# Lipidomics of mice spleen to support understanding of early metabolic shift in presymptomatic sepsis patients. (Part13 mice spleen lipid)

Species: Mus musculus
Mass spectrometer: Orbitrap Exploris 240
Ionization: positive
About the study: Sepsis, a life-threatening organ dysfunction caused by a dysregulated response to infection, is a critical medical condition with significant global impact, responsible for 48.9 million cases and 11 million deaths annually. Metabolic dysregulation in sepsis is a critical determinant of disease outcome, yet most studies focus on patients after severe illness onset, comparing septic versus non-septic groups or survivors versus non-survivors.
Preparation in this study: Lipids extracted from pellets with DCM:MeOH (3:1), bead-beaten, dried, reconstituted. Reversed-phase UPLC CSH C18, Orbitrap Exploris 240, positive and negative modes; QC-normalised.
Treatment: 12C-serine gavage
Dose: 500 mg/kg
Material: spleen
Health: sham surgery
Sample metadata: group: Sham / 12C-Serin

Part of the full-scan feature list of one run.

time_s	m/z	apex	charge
725	785.653	1.4e6	1
727	704.559	7.1e5	1
727	988.235	8.0e5	1
727	1040.299	4.4e5	1
727	1027.282	3.8e5	1
728	778.575	2.2e6	1
728	1012.268	1.2e6	1
728	864.648	2.9e5	1
729	848.654	3.3e5	1
729	729.563	2.5e5	-
729	800.556	2.3e5	1
730	1026.281	4.1e5	-
730	1005.167	2.6e5	1
731	782.569	4.3e5	1
731	908.239	1.1e6	1
731	785.587	2.1e5	-
732	728.559	4.3e5	-
733	1075.233	2.2e5	-
735	1044.204	1.5e6	1
735	1100.266	5.5e5	-
735	784.582	5.3e5	-
735	1101.267	6.5e5	1
735	1072.234	2.8e5	1
739	740.265	6.0e5	1
739	610.221	8.0e5	1
739	1134.254	3.2e5	1
740	1190.316	2.1e5	1
747	834.259	2.5e5	1
751	668.263	6.6e5	1
751	605.454	2.6e5	1
753	584.525	3.1e5	1
753	589.480	3.9e5	-
754	833.651	7.1e5	1
754	919.309	2.4e5	-
754	355.070	2.3e5	1
754	811.598	2.0e5	-
755	948.361	1.2e6	-
755	950.360	8.9e5	1
755	728.559	7.6e5	1
755	639.496	7.0e5	-
755	815.213	2.2e5	1
755	811.608	2.1e5	-
755	754.575	2.0e6	1
755	202.078	1.2e6	1
755	634.541	8.8e5	1
756	920.330	1.2e6	1
757	1101.266	5.4e5	1
757	934.332	5.3e5	1
757	655.470	5.0e5	1
757	1100.266	4.6e5	-
757	640.500	3.0e5	1
757	730.571	2.1e5	1
757	949.362	9.4e5	-
757	785.653	9.0e5	-
757	1046.203	6.8e5	1
757	933.324	5.1e5	-
757	952.360	2.8e5	1
757	425.311	2.2e5	-
757	299.062	2.1e5	-
758	810.599	5.3e5	-
758	203.086	2.4e5	-
759	913.233	3.4e5	1
759	786.657	4.4e5	1
761	964.301	6.0e5	1
765	780.591	5.5e5	1
768	1028.283	5.5e5	1
768	1007.166	3.2e5	-
769	1017.266	2.1e5	-
770	665.507	2.8e5	-
770	741.195	6.5e5	1
771	1013.269	1.8e6	1
772	660.554	5.2e5	1
772	818.279	6.9e5	1
772	610.541	4.7e5	1
772	818.566	4.3e5	1
772	615.496	4.0e5	1
772	718.295	3.9e5	-
773	631.470	2.4e5	1
778	567.555	3.5e5	-
779	639.640	3.2e5	1
781	566.551	8.3e5	-
781	548.540	4.5e5	1
782	864.648	1.3e6	1
782	588.533	3.7e5	1
783	838.633	1.0e6	1
784	969.209	3.9e5	-
784	989.187	3.5e5	-
785	1026.283	1.1e6	1
785	1005.166	6.4e5	1
785	990.190	5.2e5	1
785	1072.235	4.8e5	1
786	730.575	4.3e5	1
786	967.211	4.2e5	-
786	970.208	3.4e5	-
786	1049.208	2.9e5	-
786	798.638	2.7e5	-
786	760.464	2.2e5	-
786	908.238	1.1e6	1
786	720.556	4.3e5	1
786	1086.249	3.4e5	1
787	785.654	2.7e5	-
787	510.524	2.7e5	-
787	1067.791	2.6e5	-
787	857.840	2.3e5	-
787	1118.223	2.1e5	-
788	638.572	2.3e6	1
788	652.588	1.6e6	1
788	1208.003	1.4e6	1
788	1191.318	7.4e5	1
788	575.503	6.4e5	1
788	313.274	5.6e5	-
788	337.274	5.2e5	-
788	666.603	4.0e5	-
788	371.240	3.7e5	-
788	1000.291	3.6e5	-
788	1255.187	3.5e5	-
788	593.514	3.2e5	-
788	685.436	3.0e5	-
788	1310.249	2.7e5	1
788	734.570	2.3e5	-
788	584.473	2.1e5	-
788	726.531	2.1e5	-
789	834.258	5.7e5	1
789	653.144	4.5e5	-
789	677.467	3.6e5	-
789	724.534	3.5e5	-
789	767.063	3.0e5	2
789	720.873	2.8e5	-
789	710.394	2.7e5	-
789	1058.257	2.5e5	-
789	811.101	2.1e5	-
789	651.145	8.9e5	-
789	701.522	6.5e5	-
789	765.062	4.3e5	-
789	1312.249	3.6e5	-
789	496.421	3.5e5	-
789	770.564	3.3e5	-
789	804.284	2.8e5	-
790	778.576	1.0e6	1
790	743.544	4.7e5	-
791	776.573	1.6e6	-
791	778.197	1.4e6	-
791	749.549	1.1e6	-
791	814.723	7.5e5	-
791	652.146	6.5e5	-
791	1093.236	2.4e6	-
791	1099.320	2.4e6	-
791	840.649	2.0e6	1
791	739.547	1.0e6	-
791	227.450	9.0e5	-
791	716.526	8.2e5	-
791	796.085	7.5e5	-
791	371.101	7.2e5	-
791	817.605	7.2e5	-
791	268.331	7.1e5	-
792	756.635	2.3e6	-
792	355.070	1.8e6	1
792	299.062	1.6e6	-
792	816.223	1.4e6	-
792	890.661	1.3e6	-
792	792.583	1.2e6	-
792	754.574	1.2e6	-
792	268.979	1.2e6	-
792	892.662	1.1e6	-
792	808.968	9.9e5	-
792	814.348	8.8e5	-
792	268.081	8.3e5	-
792	738.875	8.0e5	-
792	268.581	7.7e5	-
792	816.099	7.4e5	-
792	732.541	7.2e5	-
792	763.563	6.4e5	-
792	869.645	6.3e5	-
792	740.216	6.1e5	-
792	849.624	5.9e5	-
792	733.541	5.6e5	-
793	1136.253	1.9e6	1
793	823.602	1.7e6	1
793	740.548	1.5e6	-
793	778.618	1.2e6	-
793	805.593	1.1e6	-
793	285.010	1.1e6	-
793	844.621	1.0e6	-
793	803.340	9.4e5	-
793	761.558	7.5e5	-
793	1190.316	7.5e5	-
793	730.538	6.9e5	-
793	526.432	6.7e5	-
793	835.613	6.5e5	-
793	786.576	5.3e5	-
793	818.596	5.2e5	-
793	803.713	4.8e5	-
793	1012.267	2.4e6	1
793	1026.283	1.8e6	1
793	818.100	1.2e6	-
793	801.588	1.0e6	-
793	794.584	9.9e5	-
793	790.461	8.2e5	-
793	782.073	7.8e5	-
793	754.431	7.6e5	-
